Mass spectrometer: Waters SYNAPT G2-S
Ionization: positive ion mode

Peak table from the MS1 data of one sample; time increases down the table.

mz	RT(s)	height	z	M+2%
126.022	104	1.2e2	-	-
136.930	104	1.6e2	-	-
101.009	104	1.4e2	-	-
99.980	104	9.8e1	-	-
385.062	105	2.5e2	-	-
172.942	105	1.6e2	-	-
195.121	105	1.3e2	-	-
170.129	105	1.7e2	-	-
155.153	105	6.9e1	-	-
182.192	106	7.8e1	-	-
161.097	106	1.9e2	-	-
341.091	107	1.3e2	-	-
126.077	107	1.2e2	-	-
177.128	107	1.2e2	-	-
507.992	107	2.0e2	-	-
301.072	107	1.0e2	-	-
150.112	108	2.8e2	-	-
125.026	108	2.5e2	-	-
135.043	108	1.6e2	-	-
413.263	108	1.1e2	-	-
385.060	108	2.0e2	-	-
101.008	109	1.8e2	-	-
790.100	109	1.7e2	-	-
214.956	109	1.2e2	-	-
231.082	109	9.0e1	-	-
828.035	109	8.3e1	-	-
163.038	109	2.1e2	-	-
111.091	109	1.8e2	-	-
770.125	109	1.6e2	-	-
161.095	109	2.2e2	-	-
136.932	109	1.4e2	-	-
385.561	110	1.4e2	-	-
133.064	110	1.4e2	-	-
197.127	110	1.2e2	-	-
102.968	110	1.1e2	-	-
414.530	110	2.6e2	-	-
450.015	110	1.5e2	-	-
770.110	110	8.4e1	-	-
170.127	110	1.5e2	-	-
222.112	110	9.4e1	-	-
214.952	110	8.5e1	-	-
105.032	110	5.7e1	-	-
194.119	111	3.5e2	-	-
341.091	111	2.9e2	-	-
160.061	111	6.9e1	-	-
157.043	111	2.8e2	-	-
183.111	112	2.9e2	-	-
83.999	112	1.2e2	-	-
403.537	112	3.5e2	-	-
129.103	112	9.5e1	-	-
395.555	113	1.3e2	-	-
281.098	113	1.0e2	-	-
430.041	113	1.8e2	-	-
158.998	113	6.3e1	-	-
240.985	113	2.2e2	-	-
170.095	113	1.2e2	-	-
140.094	113	8.9e1	-	-
175.056	113	7.3e1	-	-
429.031	114	2.0e2	-	-
414.525	114	2.0e2	-	-
122.060	114	1.5e2	-	-
150.108	114	1.5e2	-	-
111.092	115	2.7e2	-	-
341.092	115	2.2e2	-	-
403.532	116	2.8e2	-	-
425.513	116	1.9e2	-	-
139.050	116	8.9e1	-	-
219.056	116	1.4e2	-	-
183.111	116	3.0e2	-	-
812.077	116	2.3e2	-	-
790.112	116	1.4e2	-	-
301.074	116	1.3e2	-	-
136.931	116	1.2e2	-	-
365.103	117	1.4e2	-	-
171.149	117	2.2e2	-	-
197.127	117	2.1e2	-	-
214.955	117	1.3e2	-	-
170.095	117	1.2e2	-	-
161.095	117	1.9e2	-	-
450.022	117	1.1e2	-	-
84.995	117	9.9e1	-	-
160.060	117	7.9e1	-	-
126.021	117	1.5e2	-	-
363.073	117	3.2e2	-	-
410.022	117	2.6e2	-	-
385.562	117	2.4e2	-	-
450.016	117	2.2e2	-	-
770.118	117	1.3e2	-	-
183.113	118	3.0e2	-	-
182.192	118	8.8e1	-	-
240.985	118	1.9e2	-	-
413.268	118	9.6e1	-	-
195.121	119	1.8e2	-	-
828.041	119	9.6e1	-	-
157.044	119	1.9e2	-	-
170.127	119	1.9e2	-	-
770.112	119	1.8e2	-	-
136.931	119	1.6e2	-	-
385.564	119	3.0e2	-	-
149.023	119	2.5e2	-	-
210.112	119	1.6e2	-	-
172.943	119	1.9e2	-	-
102.968	119	8.6e1	-	-
806.064	119	3.1e2	-	-
214.954	119	1.3e2	-	-
140.002	120	3.4e2	-	-
770.122	120	2.0e2	-	-
182.187	120	2.0e2	-	-
341.085	120	1.2e2	-	-
414.524	120	2.4e2	-	-
125.025	120	2.3e2	-	-
425.519	120	2.0e2	-	-
406.542	120	2.0e2	-	-
281.099	121	1.0e2	-	-
429.042	121	3.2e2	-	-
262.128	121	1.3e2	-	-
222.110	121	5.4e1	-	-
395.546	121	2.7e2	-	-
145.097	121	6.4e1	-	-
404.041	121	3.2e2	-	-
812.083	121	1.4e2	-	-
170.095	121	1.1e2	-	-
157.042	121	2.3e2	-	-
791.097	121	1.2e2	-	-
375.554	121	1.2e2	-	-
410.025	122	3.2e2	-	-
198.975	122	1.7e2	-	-
509.003	122	1.4e2	-	-
171.146	122	1.4e2	-	-
404.036	122	3.5e2	-	-
592.057	122	2.3e2	-	-
142.035	122	1.6e2	-	-
240.983	122	1.5e2	-	-
101.008	122	1.7e2	-	-
415.028	122	1.2e2	-	-
161.095	123	1.9e2	-	-
183.111	123	3.3e2	-	-
156.077	123	1.3e2	-	-
363.076	124	2.2e2	-	-
301.074	124	8.6e1	-	-
102.968	124	2.1e2	-	-
429.030	124	1.8e2	-	-
432.002	124	1.0e2	-	-
170.096	124	1.2e2	-	-
790.096	124	3.3e2	-	-
414.528	124	3.2e2	-	-
160.060	124	1.4e2	-	-
425.519	125	1.2e2	-	-
828.037	125	7.9e1	-	-
770.123	125	3.0e2	-	-
385.564	125	2.9e2	-	-
790.108	125	2.1e2	-	-
413.264	125	1.1e2	-	-
509.001	125	8.7e1	-	-
806.063	125	1.5e2	-	-
417.532	125	2.1e2	-	-
414.521	125	1.6e2	-	-
83.999	125	1.4e2	-	-
101.008	125	1.5e2	-	-
150.112	126	3.2e2	-	-
197.131	126	1.3e2	-	-
406.543	126	2.2e2	-	-
158.997	126	1.2e2	-	-
111.092	126	2.5e2	-	-
281.099	126	2.1e2	-	-
403.534	128	3.1e2	-	-
170.096	128	9.4e1	-	-
140.002	128	2.6e2	-	-
157.043	128	1.9e2	-	-
132.101	128	1.0e2	-	-
143.018	128	9.2e1	-	-
137.066	129	2.6e2	-	-
404.039	129	1.1e2	-	-
240.985	129	2.2e2	-	-
214.952	129	1.9e2	-	-
812.079	129	1.7e2	-	-
330.056	129	7.1e1	-	-
159.007	129	6.5e1	-	-
769.130	130	2.1e2	-	-
770.117	130	2.3e2	-	-
122.059	130	1.4e2	-	-
105.033	130	5.5e1	-	-
170.128	131	1.5e2	-	-
104.991	131	4.9e1	-	-
197.129	131	2.4e2	-	-
219.054	131	1.6e2	-	-
88.021	131	1.1e2	-	-
592.058	131	1.1e2	-	-
828.049	131	8.3e1	-	-
126.022	131	2.0e2	-	-
142.034	131	1.5e2	-	-
182.188	131	1.2e2	-	-
136.931	131	1.8e2	-	-
403.540	131	1.5e2	-	-
410.024	132	2.8e2	-	-
171.148	132	2.2e2	-	-
404.034	132	1.1e2	-	-
128.953	132	3.2e2	-	-
170.098	132	8.2e1	-	-
119.035	133	1.5e2	-	-
150.113	133	2.8e2	-	-
170.127	133	1.4e2	-	-
101.008	134	2.2e2	-	-
406.547	134	1.2e2	-	-
450.011	134	1.6e2	-	-
122.060	134	1.1e2	-	-
341.093	135	2.9e2	-	-
363.076	135	1.4e2	-	-
104.993	135	1.2e2	-	-
137.065	135	1.1e2	-	-
119.035	136	1.4e2	-	-
791.095	136	9.7e1	-	-
135.044	136	1.3e2	-	-
142.035	136	1.5e2	-	-
157.042	136	2.3e2	-	-
152.916	136	1.0e2	-	-
160.062	136	6.9e1	-	-
241.987	137	1.3e2	-	-
240.986	137	3.0e2	-	-
363.071	137	1.8e2	-	-
281.099	137	1.0e2	-	-
183.113	138	3.0e2	-	-
406.540	138	1.1e2	-	-
136.074	138	8.2e1	-	-
790.096	138	1.7e2	-	-
770.123	138	1.4e2	-	-
262.131	138	1.3e2	-	-
140.003	139	2.2e2	-	-
385.063	139	3.6e2	-	-
172.941	139	1.3e2	-	-
128.081	139	1.1e2	-	-
143.017	139	1.0e2	-	-
769.129	139	1.8e2	-	-
83.998	139	1.3e2	-	-
198.974	139	8.8e1	-	-
122.060	141	1.3e2	-	-
296.955	141	8.6e1	-	-
404.036	141	1.5e2	-	-
170.096	141	1.3e2	-	-
395.554	141	1.2e2	-	-
214.949	141	1.3e2	-	-
395.547	141	9.5e1	-	-
157.042	142	2.6e2	-	-
161.095	142	1.7e2	-	-
172.943	142	1.2e2	-	-
508.001	142	2.5e2	-	-
403.535	142	2.1e2	-	-
410.024	142	1.1e2	-	-
149.023	143	2.7e2	-	-
150.110	143	1.7e2	-	-
119.034	143	8.1e1	-	-
170.094	143	1.3e2	-	-
385.066	143	2.1e2	-	-
154.932	143	1.1e2	-	-
195.121	143	9.3e1	-	-
142.034	144	1.9e2	-	-
125.026	144	1.8e2	-	-
429.035	144	2.4e2	-	-
158.012	144	7.9e1	-	-
214.956	145	1.6e2	-	-
197.128	145	1.8e2	-	-
136.931	145	1.8e2	-	-
191.141	145	8.6e1	-	-
121.041	146	1.1e2	-	-
161.095	146	2.3e2	-	-
240.985	146	1.8e2	-	-
170.128	146	1.7e2	-	-
172.942	146	1.6e2	-	-
157.040	146	1.2e2	-	-
171.148	146	2.4e2	-	-
450.015	146	1.2e2	-	-
222.113	147	1.1e2	-	-
150.112	147	2.8e2	-	-
170.096	147	1.7e2	-	-
137.064	147	6.9e1	-	-
241.988	148	8.5e1	-	-
403.534	148	1.3e2	-	-
159.056	148	1.2e2	-	-
281.098	148	1.2e2	-	-
508.009	148	4.1e1	-	-
122.060	149	1.9e2	-	-
84.995	149	1.3e2	-	-
143.020	149	1.3e2	-	-
177.127	149	1.6e2	-	-
130.933	149	8.0e1	-	-
385.063	149	1.5e2	-	-
125.028	150	1.5e2	-	-
256.965	150	3.5e2	-	-
149.023	150	2.6e2	-	-
338.965	150	1.7e2	-	-
105.033	150	1.1e2	-	-
384.564	150	3.7e2	-	-
410.024	150	1.2e2	-	-
214.955	150	2.3e2	-	-
197.128	150	1.7e2	-	-
117.102	150	8.7e1	-	-
768.102	151	2.0e2	-	-
158.998	151	1.4e2	-	-
102.969	151	1.4e2	-	-
112.922	151	1.1e2	-	-
137.065	151	9.7e1	-	-
157.042	151	2.9e2	-	-
132.102	151	8.2e1	-	-
143.020	151	8.0e1	-	-
175.053	151	1.0e2	-	-
768.127	152	1.8e2	-	-
769.119	152	1.6e2	-	-
156.076	152	1.6e2	-	-
233.070	152	1.1e2	-	-
384.559	153	2.2e2	-	-
105.033	153	1.5e2	-	-
195.120	153	6.2e1	-	-
429.243	153	1.3e2	-	-
171.148	153	2.0e2	-	-
161.096	154	1.9e2	-	-
83.999	154	1.4e2	-	-
133.065	154	9.4e1	-	-
145.096	154	8.7e1	-	-
158.010	154	6.5e1	-	-
262.127	154	1.0e2	-	-
159.059	154	2.2e2	-	-
150.112	155	2.6e2	-	-
137.059	155	5.5e1	-	-
170.096	155	1.4e2	-	-
183.115	156	2.4e2	-	-
149.024	156	2.7e2	-	-
101.008	156	2.3e2	-	-
240.986	156	1.9e2	-	-
341.089	156	7.3e1	-	-
126.021	157	1.5e2	-	-
170.129	157	1.5e2	-	-
130.932	157	1.0e2	-	-
104.992	157	9.2e1	-	-
507.996	157	8.8e1	-	-
117.103	157	5.6e1	-	-
157.043	158	2.3e2	-	-
158.012	158	1.4e2	-	-
197.127	159	1.3e2	-	-
236.897	159	1.1e2	-	-
149.023	159	2.7e2	-	-
384.564	159	2.1e2	-	-
359.094	159	1.5e2	-	-
195.120	159	1.4e2	-	-
359.105	159	1.9e2	-	-
413.266	159	1.3e2	-	-
84.996	159	1.2e2	-	-
360.105	159	8.6e1	-	-
244.933	159	5.9e1	-	-
183.112	159	3.0e2	-	-
403.540	159	1.8e2	-	-
142.034	159	1.7e2	-	-
214.954	160	2.6e2	-	-
262.132	160	9.6e1	-	-
182.189	160	6.8e1	-	-
102.968	160	1.4e2	-	-
161.094	160	1.1e2	-	-
338.966	161	1.2e2	-	-
508.002	161	1.9e2	-	-
136.931	161	1.7e2	-	-
210.112	161	9.6e1	-	-
219.057	161	6.0e1	-	-
172.941	161	1.5e2	-	-
128.956	162	2.6e2	-	-
199.179	162	1.2e2	-	-
159.058	163	1.3e2	-	-
132.102	163	1.2e2	-	-
214.949	163	1.1e2	-	-
109.076	163	9.4e1	-	-
381.076	163	6.4e1	-	-
279.158	163	4.9e1	-	-
156.965	163	1.5e2	-	-
157.042	163	3.1e2	-	-
111.091	163	2.9e2	-	-
125.025	163	2.2e2	-	-
161.094	163	1.1e2	-	-
129.103	163	7.6e1	-	-
172.943	164	2.2e2	-	-
122.059	164	9.9e1	-	-
100.112	164	9.3e1	-	-
140.001	164	3.1e2	-	-
154.932	166	1.2e2	-	-
83.999	166	1.2e2	-	-
197.127	166	2.0e2	-	-
768.116	166	1.5e2	-	-
132.102	167	9.8e1	-	-
170.127	167	2.0e2	-	-
84.995	167	1.8e2	-	-
156.076	167	9.1e1	-	-
384.565	167	2.9e2	-	-
450.016	168	6.3e1	-	-
128.953	168	3.4e2	-	-
183.111	168	2.9e2	-	-
254.944	168	8.7e1	-	-
191.143	168	6.0e1	-	-
177.127	168	2.2e2	-	-
381.084	168	1.9e2	-	-
171.149	168	2.3e2	-	-
507.997	168	1.2e2	-	-
195.120	168	9.6e1	-	-
170.129	169	1.9e2	-	-
